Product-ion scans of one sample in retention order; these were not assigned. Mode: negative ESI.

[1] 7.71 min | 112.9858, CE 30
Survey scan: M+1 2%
mz,intensity
78.3608,999
105.1686,878
90.1305,875
66.4060,829
84.5149,807
53.1003,793

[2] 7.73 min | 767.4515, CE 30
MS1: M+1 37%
mz,intensity
61.9884,999
222.9116,241
105.1416,152
249.0788,140
174.0111,127
183.1755,116

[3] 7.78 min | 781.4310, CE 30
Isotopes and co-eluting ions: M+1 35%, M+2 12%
mz,intensity
61.9885,999
772.1492,758
730.7332,717
275.2654,604
222.7773,562

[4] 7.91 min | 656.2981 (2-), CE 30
mz,intensity
633.2950,999
633.7965,432
1105.5659,186
101.0244,117
113.0244,92
634.2992,89
1106.5664,74
552.2677,62
161.0458,62
221.0667,44
131.0353,42

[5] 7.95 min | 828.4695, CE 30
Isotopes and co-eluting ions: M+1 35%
mz,intensity
61.9884,999

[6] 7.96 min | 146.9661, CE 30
mz,intensity
61.9884,999
102.9488,163
87.9251,52
123.9463,40

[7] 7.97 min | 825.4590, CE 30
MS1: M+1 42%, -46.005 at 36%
mz,intensity
67.9566,999
67.9527,304
772.5067,293
688.7383,201
307.8035,185
530.1732,183
347.2548,174
60.9912,158
111.9214,145

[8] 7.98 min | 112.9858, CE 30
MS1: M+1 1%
mz,intensity
85.2611,999
82.6772,820
78.2163,786
77.3870,784

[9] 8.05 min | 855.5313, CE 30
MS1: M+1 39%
mz,intensity
61.9883,999
772.7285,577
536.4819,449
830.9579,444
85.1060,380
623.0178,371

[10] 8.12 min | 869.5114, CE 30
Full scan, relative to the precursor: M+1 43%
mz,intensity
772.7122,999
522.0187,660
861.7786,619
417.0893,600
155.9267,559
374.4152,523

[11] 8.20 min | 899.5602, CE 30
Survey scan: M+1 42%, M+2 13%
mz,intensity
464.9301,999
404.0255,926
140.9516,892
152.0385,854

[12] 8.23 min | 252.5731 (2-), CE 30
mz,intensity
79.9574,999
252.5726,965
262.1117,821
121.0295,185
96.9598,136
425.1874,136
263.1163,92
243.0331,66
80.9651,49
112.1801,44
81.4640,43
61.9885,43
97.4407,41
274.0376,40
178.0932,39
217.3038,35
62.4720,35
442.3679,34
312.2602,33

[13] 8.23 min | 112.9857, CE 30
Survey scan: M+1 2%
mz,intensity
110.6608,999
59.2474,755

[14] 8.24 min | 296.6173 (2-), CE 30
mz,intensity
296.6169,999
96.9600,194
496.2735,88
497.2801,22
135.2027,12
341.4718,12
143.7596,12
70.6218,12
253.1502,12
273.7560,12
121.0298,11
55.1438,11

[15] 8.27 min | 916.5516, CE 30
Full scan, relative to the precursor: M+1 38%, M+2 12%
mz,intensity
772.7296,999
307.1220,689
551.2210,676
432.6779,675
165.8971,576

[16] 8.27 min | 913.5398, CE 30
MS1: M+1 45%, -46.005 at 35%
mz,intensity
523.0390,999
362.3447,934
563.6043,928
698.8047,898
336.7333,878
287.2769,838
104.8535,753

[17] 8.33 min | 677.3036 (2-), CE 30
mz,intensity
1309.6077,999
1310.6112,455
633.2949,338
624.2911,260
101.0244,130
633.7962,122
654.8027,120
654.2993,114
221.0672,109
113.0243,108
614.2758,102
1311.6030,97
624.7936,67
139.0034,66
645.2552,64
161.0456,62
179.0564,62
1249.5842,62
1106.5626,56
145.5179,54
1105.5540,47
634.2840,46

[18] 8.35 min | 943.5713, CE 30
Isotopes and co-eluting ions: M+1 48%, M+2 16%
mz,intensity
68.0403,999
772.5547,266
590.0639,185
144.0288,168
163.0686,156
216.1034,134

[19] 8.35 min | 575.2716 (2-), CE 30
mz,intensity
552.2687,999
943.5331,326
552.7727,269
101.0244,143
944.5302,75
553.2739,72
85.0297,64
811.4743,63
125.0241,60
99.0089,58
113.0245,53
161.0455,46
529.3077,45
341.2112,41
97.4415,41
89.0242,37
464.1274,36
102.9943,34
172.1332,33
119.7712,31
148.3662,31
119.0351,31

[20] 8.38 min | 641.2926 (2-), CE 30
mz,intensity
618.2897,999
618.7918,429
552.2684,399
973.5400,203
131.0350,182
552.7701,160
101.0243,125
974.5482,97
619.2913,80
1237.5837,74
221.0673,55
99.0088,35
113.0246,33

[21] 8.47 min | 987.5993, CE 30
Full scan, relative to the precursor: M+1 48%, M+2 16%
mz,intensity
97.4373,999
97.4441,327
258.5901,209
383.6378,209
99.8774,163
99.3990,158

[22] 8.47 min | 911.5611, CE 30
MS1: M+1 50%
mz,intensity
911.5605,999
101.0245,139
72.9933,128
105.0558,63
652.6915,55
742.2045,49
619.4370,47
301.7195,47
602.3241,44
392.2701,44
124.0543,41
265.3041,40
281.3341,39

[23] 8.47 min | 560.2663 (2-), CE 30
mz,intensity
537.2636,999
537.7646,405
913.5334,231
101.0245,153
113.0246,109
538.2662,81
97.4403,76
456.2370,67
914.5350,65
85.0295,62
1075.5463,44
99.0086,40
89.0244,39
781.4594,38
131.0352,34

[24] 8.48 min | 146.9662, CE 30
mz,intensity
61.9884,999
102.9485,107
87.9253,46
123.9467,32

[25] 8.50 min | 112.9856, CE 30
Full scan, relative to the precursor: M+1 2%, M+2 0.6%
mz,intensity
68.6340,999
97.4417,982
102.6538,349
99.3379,329
80.4965,325
109.1180,311
67.7529,294

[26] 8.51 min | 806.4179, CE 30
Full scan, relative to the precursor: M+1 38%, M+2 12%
mz,intensity
806.4162,999
238.1202,230
226.1202,209
209.0929,182
104.0352,154
166.0877,138
543.2466,127
169.0987,108
195.0783,98
111.0091,94
309.9084,90
772.1887,89
208.1088,87
141.0673,72
165.1035,71
71.9579,67

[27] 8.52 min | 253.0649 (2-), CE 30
mz,intensity
253.0645,999
79.9573,172
96.9600,150
67.9406,125
80.9650,58
97.4368,36
97.4426,34
409.1718,33
262.1119,33
214.5892,17
76.2591,17
322.2421,17
245.0840,17
56.9586,17
323.5864,16
79.7585,15
141.5198,15
80.7857,14

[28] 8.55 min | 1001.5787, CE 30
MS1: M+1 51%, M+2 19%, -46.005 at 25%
mz,intensity
208.7658,999
265.7722,984
141.7652,975
346.4059,918

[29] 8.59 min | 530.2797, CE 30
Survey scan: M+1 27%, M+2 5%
mz,intensity
530.2795,999
58.9226,58
58.9195,20
223.2380,17
418.7585,11
223.2576,10
65.8971,9
79.9994,9
264.2783,8
55.9233,8
71.0833,8

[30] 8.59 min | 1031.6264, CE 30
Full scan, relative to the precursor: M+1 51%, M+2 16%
mz,intensity
666.8297,999
558.5735,879
120.8452,852
300.9027,838
384.7676,815
243.2147,808
473.1814,781

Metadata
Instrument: Thermo Scientific Q Exactive Plus
Repository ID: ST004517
